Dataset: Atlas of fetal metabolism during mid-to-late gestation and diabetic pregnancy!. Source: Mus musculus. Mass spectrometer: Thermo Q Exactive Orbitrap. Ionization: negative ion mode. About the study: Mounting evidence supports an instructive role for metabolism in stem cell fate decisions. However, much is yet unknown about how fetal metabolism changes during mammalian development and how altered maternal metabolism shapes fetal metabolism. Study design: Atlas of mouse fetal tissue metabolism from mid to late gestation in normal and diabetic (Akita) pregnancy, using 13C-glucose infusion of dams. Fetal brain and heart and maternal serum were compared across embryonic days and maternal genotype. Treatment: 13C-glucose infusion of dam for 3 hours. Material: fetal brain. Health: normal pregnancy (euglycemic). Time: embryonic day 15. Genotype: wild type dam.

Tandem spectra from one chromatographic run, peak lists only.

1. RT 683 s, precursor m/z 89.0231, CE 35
51.954, 6
59.013, 18
72.992, 11
74.989, 100
75.961, 13

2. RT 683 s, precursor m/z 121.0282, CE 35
93.033, 25
94.992, 69
121.028, 100

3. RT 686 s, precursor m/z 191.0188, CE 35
57.033, 4
72.992, 2
73.028, 2
85.028, 33
86.031, 4
87.007, 51
87.029, 1
88.011, 4
101.023, 2
103.039, 2
111.007, 100
111.038, 2
112.011, 15
117.018, 4
129.018, 12
130.021, 1
147.028, 2
154.997, 2
173.008, 3
191.018, 7

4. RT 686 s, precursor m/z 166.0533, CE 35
60.992, 1
68.994, 13
79.936, 1
79.956, 34
80.964, 3
122.032, 1
122.966, 4
140.976, 2
166.053, 100

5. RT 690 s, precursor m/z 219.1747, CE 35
78.958, 1
219.175, 100

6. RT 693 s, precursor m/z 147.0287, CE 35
54.036, 11
54.920, 10
57.033, 13
59.012, 26
71.012, 16
85.028, 50
87.007, 55
101.023, 18
103.038, 21
103.058, 15
129.018, 100
147.028, 76

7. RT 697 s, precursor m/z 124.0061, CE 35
77.102, 6
79.956, 35
80.964, 7
124.006, 100

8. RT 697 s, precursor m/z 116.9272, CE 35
59.012, 1
60.992, 9
71.012, 1
71.048, 1
72.968, 4
73.028, 7
74.992, 3
90.970, 1
99.007, 1
99.924, 15
116.927, 100

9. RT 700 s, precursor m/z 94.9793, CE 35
76.969, 100
94.979, 65

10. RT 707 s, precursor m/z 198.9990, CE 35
58.992, 25
68.994, 29
74.992, 2
78.957, 3
88.038, 1
97.859, 1
108.106, 1
128.956, 2
128.995, 100
129.031, 2
130.991, 2
132.983, 3
146.986, 16
154.958, 3
172.976, 2
176.940, 7
196.110, 1

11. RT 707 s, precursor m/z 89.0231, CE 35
59.012, 20
61.947, 8
72.992, 11
74.989, 100
75.961, 17

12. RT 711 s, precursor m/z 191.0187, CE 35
57.033, 5
59.012, 1
71.012, 3
85.028, 35
86.031, 3
87.007, 68
87.029, 2
88.011, 4
101.023, 2
110.973, 2
110.979, 1
111.007, 100
111.038, 2
112.011, 14
129.018, 8
164.938, 3
191.019, 6

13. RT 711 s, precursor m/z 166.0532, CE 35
60.992, 1
68.994, 12
79.956, 35
80.964, 4
122.031, 1
122.966, 4
140.977, 3
166.053, 100

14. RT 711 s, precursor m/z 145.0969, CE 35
56.994, 23
60.992, 2
78.958, 2
83.049, 3
99.042, 2
99.111, 2
100.984, 4
101.059, 4
102.055, 4
145.097, 100

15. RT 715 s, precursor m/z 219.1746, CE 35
145.097, 1
145.976, 1
215.034, 1
219.175, 100

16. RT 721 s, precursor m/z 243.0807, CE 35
74.993, 18
78.070, 4
78.958, 16
96.968, 72
112.002, 4
113.925, 7
130.974, 4
145.097, 100
169.206, 4
195.060, 4
203.088, 6
215.200, 4
243.082, 12

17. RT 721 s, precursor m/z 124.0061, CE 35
79.956, 37
124.006, 100

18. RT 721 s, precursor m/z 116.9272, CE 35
60.992, 3
72.968, 1
73.028, 2
74.992, 1
99.924, 17
100.924, 1
116.927, 100

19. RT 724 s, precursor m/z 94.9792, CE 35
76.969, 100
94.979, 57

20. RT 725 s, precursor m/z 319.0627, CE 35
145.055, 1
145.097, 100
145.120, 2
145.145, 2
154.946, 24
172.957, 19

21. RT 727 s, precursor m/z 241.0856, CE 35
53.917, 2
78.958, 17
96.968, 17
103.937, 2
128.867, 2
145.097, 100
189.806, 2
225.026, 2

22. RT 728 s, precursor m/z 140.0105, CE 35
73.028, 5
74.992, 74
78.917, 4
78.958, 100
122.966, 4
140.010, 9

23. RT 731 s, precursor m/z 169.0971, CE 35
64.891, 3
71.012, 9
82.028, 4
125.096, 3
140.070, 3
169.097, 100

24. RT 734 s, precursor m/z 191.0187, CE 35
57.033, 3
85.028, 30
86.031, 3
87.007, 54
88.011, 5
110.978, 2
111.007, 100
111.041, 2
112.011, 15
129.018, 7
173.008, 2
191.019, 7

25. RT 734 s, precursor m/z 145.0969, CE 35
56.994, 1
89.884, 1
97.076, 1
99.091, 1
102.055, 2
128.034, 1
145.097, 100

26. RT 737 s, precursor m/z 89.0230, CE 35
59.012, 21
72.992, 10
74.989, 100
75.961, 16

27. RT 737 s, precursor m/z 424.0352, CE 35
78.957, 100
98.038, 22
110.023, 41
111.007, 80
134.046, 23
158.924, 51
328.049, 58
350.106, 22

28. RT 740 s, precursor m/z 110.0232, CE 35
53.419, 16
54.581, 17
67.017, 100
75.364, 20
75.396, 20
83.013, 35
91.243, 32

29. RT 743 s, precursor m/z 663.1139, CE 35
87.007, 2
110.024, 5
111.007, 11
128.034, 3
129.018, 2
166.047, 16
168.027, 31
173.008, 3
192.027, 8
194.042, 55
210.024, 2
212.004, 4
212.040, 4
213.001, 5
218.043, 1
220.023, 6
238.034, 100
238.125, 1
240.051, 2
254.052, 5
256.028, 2
262.034, 3
264.001, 2
280.041, 4
282.010, 2
298.041, 5
324.031, 5
342.044, 33

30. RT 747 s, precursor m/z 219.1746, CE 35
219.090, 1
219.138, 1
219.175, 100
219.221, 1
219.269, 1

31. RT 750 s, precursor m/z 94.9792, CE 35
76.969, 100
94.979, 72

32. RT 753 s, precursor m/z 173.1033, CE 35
114.055, 2
131.044, 2
131.081, 100
131.124, 1
132.085, 3
154.946, 6
154.959, 1
156.077, 3
173.103, 5

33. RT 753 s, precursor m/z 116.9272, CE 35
60.992, 6
72.968, 3
73.028, 4
74.992, 2
99.924, 18
116.927, 100

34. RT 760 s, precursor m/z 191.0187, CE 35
57.033, 6
71.012, 1
85.028, 29
86.032, 4
86.986, 1
87.007, 58
87.031, 1
88.011, 5
110.977, 2
111.007, 100
111.035, 1
112.011, 13
129.018, 8
164.937, 1
173.009, 1
191.019, 7

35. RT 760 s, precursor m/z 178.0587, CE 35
87.007, 71
90.922, 100
94.992, 54
102.129, 33
108.933, 59
108.989, 40
161.045, 87

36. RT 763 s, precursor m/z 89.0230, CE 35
59.012, 15
72.992, 15
74.989, 100
75.961, 12

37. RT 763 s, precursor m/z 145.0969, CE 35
56.909, 2
56.994, 27
60.992, 4
83.049, 5
100.984, 7
101.060, 5
102.055, 14
115.003, 2
128.034, 7
145.097, 100

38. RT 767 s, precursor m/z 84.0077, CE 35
51.893, 97
51.921, 97
62.707, 100

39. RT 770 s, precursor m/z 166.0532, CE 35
56.994, 1
60.992, 1
68.994, 13
79.956, 33
80.964, 4
121.028, 1
122.032, 1
122.966, 4
140.977, 2
166.053, 100

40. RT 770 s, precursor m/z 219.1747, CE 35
219.091, 1
219.131, 1
219.175, 100
219.249, 1
219.272, 1

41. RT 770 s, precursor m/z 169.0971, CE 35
71.013, 6
81.054, 5
125.095, 14
150.937, 7
167.196, 6
169.097, 100

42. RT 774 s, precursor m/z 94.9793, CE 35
76.969, 100
94.979, 62

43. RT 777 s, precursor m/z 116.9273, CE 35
60.992, 5
72.968, 2
73.028, 3
74.992, 2
99.924, 16
116.927, 100

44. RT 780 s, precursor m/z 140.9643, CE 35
56.995, 1
74.992, 100
75.993, 6
80.062, 1
140.965, 3

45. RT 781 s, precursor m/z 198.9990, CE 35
58.993, 19
68.994, 21
74.992, 1
78.958, 2
90.970, 1
115.151, 1
128.959, 2
128.996, 100
129.036, 2
130.991, 2
132.983, 1
146.986, 13
153.107, 1
154.959, 3
166.214, 1
172.976, 2
176.941, 4
180.942, 3
195.836, 1

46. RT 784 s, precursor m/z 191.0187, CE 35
57.033, 7
71.013, 5
73.028, 2
85.028, 29
87.007, 79
87.031, 3
90.970, 4
101.023, 4
111.007, 100
112.011, 12
129.018, 9
164.938, 10
191.020, 4

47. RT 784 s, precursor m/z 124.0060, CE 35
79.956, 33
124.006, 100

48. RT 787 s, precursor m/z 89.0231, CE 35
59.013, 17
71.178, 6
74.989, 100
75.961, 9

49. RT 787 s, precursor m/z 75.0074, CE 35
57.763, 2
62.586, 3
62.950, 3
66.679, 3
72.992, 7
73.028, 4
75.007, 100

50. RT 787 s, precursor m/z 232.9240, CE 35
83.049, 5
96.968, 3
201.980, 3
208.888, 3
210.917, 8
214.913, 100
216.043, 3
216.788, 3
232.924, 71

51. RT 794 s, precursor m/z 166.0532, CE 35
60.992, 2
68.994, 14
79.936, 1
79.956, 37
80.964, 3
122.031, 1
122.966, 7
140.977, 3
166.053, 100
